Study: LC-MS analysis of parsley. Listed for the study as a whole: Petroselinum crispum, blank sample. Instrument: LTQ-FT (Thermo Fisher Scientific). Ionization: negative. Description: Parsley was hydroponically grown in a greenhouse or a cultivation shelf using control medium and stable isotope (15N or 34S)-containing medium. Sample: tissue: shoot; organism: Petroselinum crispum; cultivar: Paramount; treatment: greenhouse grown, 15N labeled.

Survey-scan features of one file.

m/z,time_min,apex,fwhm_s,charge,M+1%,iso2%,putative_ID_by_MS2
161.046,38.44,1.6e4,114,-,-,-,
325.093,38.71,1.7e6,63,-,-,-,
681.167,38.71,6.8e5,102,-,-,-,
583.203,38.71,5.0e5,69,-,-,-,
375.166,38.71,1.3e5,86,1,17,-,
437.167,38.71,8.0e4,102,-,-,-,
389.182,38.71,5.1e4,131,-,-,-,
495.209,38.71,4.1e4,116,-,-,-,
433.208,38.98,6.0e5,102,1,21,-,
511.239,38.98,2.9e5,102,-,-,-,
363.167,38.98,2.4e5,86,-,-,-,
361.150,38.98,3.8e4,51,-,-,-,
377.182,39.28,6.7e5,84,-,-,-,
431.192,39.57,1.3e6,70,1,22,-,C20H31O10-
651.156,39.57,4.3e5,102,-,-,-,C29H31O17-
381.177,39.57,2.9e5,88,-,-,-,
893.405,39.57,2.1e5,70,-,-,-,
729.261,39.57,1.0e5,121,-,-,-,
895.418,39.57,3.3e4,88,-,-,-,
523.204,39.84,2.0e5,88,1,25,-,
487.147,39.84,1.5e5,70,-,-,-,
497.224,39.84,1.1e5,106,1,21,-,
477.199,39.84,9.7e4,122,-,-,-,
449.166,39.84,6.0e4,88,-,-,-,
649.234,39.84,5.6e4,106,-,-,-,
505.193,40.14,6.2e5,70,1,24,-,C22H33O13-
967.403,40.14,7.3e4,70,-,-,-,
403.162,40.14,2.5e4,158,-,-,-,
379.161,40.45,1.6e5,109,-,-,-,
569.209,40.45,7.2e4,73,-,-,-,
551.176,40.45,5.9e4,124,-,-,-,
489.190,40.45,3.0e4,109,-,-,-,
509.224,40.75,7.9e5,109,1,24,-,C22H37O13-
583.203,40.75,6.7e5,72,-,-,-,
781.147,40.75,4.1e5,54,1,36,-,
365.182,40.75,6.8e4,72,-,-,-,
525.221,40.75,6.1e4,176,-,-,-,
387.202,40.75,4.7e4,72,-,-,-,
405.176,40.75,2.9e4,90,-,-,-,
681.296,40.75,2.5e4,209,-,-,-,
179.056,40.75,2.3e4,305,-,-,-,
473.203,40.75,2.1e4,160,-,-,-,
465.221,40.75,1.9e4,90,-,-,-,
712.350,40.75,1.6e4,72,-,-,-,
409.289,40.75,1.1e4,107,-,-,-,
361.151,41.05,5.5e5,72,-,-,-,
369.156,41.05,2.7e5,106,-,-,-,
669.261,41.05,1.2e5,72,-,-,-,
871.377,41.05,2.3e4,89,-,-,-,
479.214,41.05,2.2e4,299,-,-,-,
367.104,41.35,4.0e5,88,-,-,-,
339.085,41.35,1.1e5,107,-,-,-,
713.359,41.35,6.1e4,174,1,25,-,
631.259,41.35,6.0e4,172,-,-,-,
481.194,41.35,2.1e4,89,-,-,-,
435.190,41.35,1.1e4,142,-,-,-,
507.208,41.65,2.0e6,70,1,25,-,
461.201,41.65,8.0e5,70,1,23,-,
415.161,41.65,4.5e5,70,-,-,-,
589.177,41.65,4.1e5,70,1,26,-,
969.419,41.65,1.7e5,156,1,51,-,
879.387,41.65,1.5e5,87,-,-,-,
853.373,41.65,6.7e4,88,-,-,-,
539.235,41.65,4.4e4,70,-,-,-,
1033.435,41.65,2.8e4,53,1,48,-,
453.234,41.65,2.4e4,101,-,-,-,
537.228,41.65,2.0e4,142,-,-,-,
391.161,41.93,8.4e5,69,1,18,-,
345.156,41.93,4.3e5,101,1,17,-,
337.093,41.93,1.6e5,101,-,-,-,
393.179,41.93,8.5e4,52,-,-,-,
565.251,41.93,7.9e4,124,1,29,-,
371.171,41.93,5.1e4,101,-,-,-,
423.131,41.93,4.1e4,88,-,-,-,
469.136,41.93,3.1e4,106,-,-,-,
191.056,41.93,3.0e4,156,-,-,-,
517.157,42.21,1.3e6,66,-,-,-,
463.219,42.21,5.6e5,66,-,-,-,
377.182,42.21,1.0e5,66,-,-,-,
594.212,42.21,4.7e4,136,-,-,-,
493.196,42.21,3.7e4,138,-,-,-,
385.151,42.21,3.6e4,155,-,-,-,
589.251,42.21,2.8e4,85,-,-,-,
325.093,42.51,9.2e6,67,-,-,-,
787.302,42.51,7.3e5,83,1,38,-,
741.262,42.51,2.3e5,83,-,-,-,
505.190,42.51,2.1e5,101,-,-,-,
373.187,42.51,1.5e5,83,-,-,-,
523.204,42.51,8.7e4,120,-,-,-,
417.177,42.51,8.3e4,67,-,-,-,
419.193,42.51,5.5e4,101,-,-,-,
331.177,42.51,1.7e4,85,-,-,-,
799.300,42.76,3.4e5,67,1,36,-,
429.213,42.76,3.6e4,227,-,-,-,
223.083,42.76,1.1e4,754,-,-,-,
411.094,43.04,1.0e6,68,-,-,-,
367.104,43.04,6.8e5,68,1,18,-,
511.240,43.04,5.5e5,86,1,24,-,
465.234,43.04,2.5e5,68,-,-,-,
593.208,43.04,1.8e5,136,-,-,-,
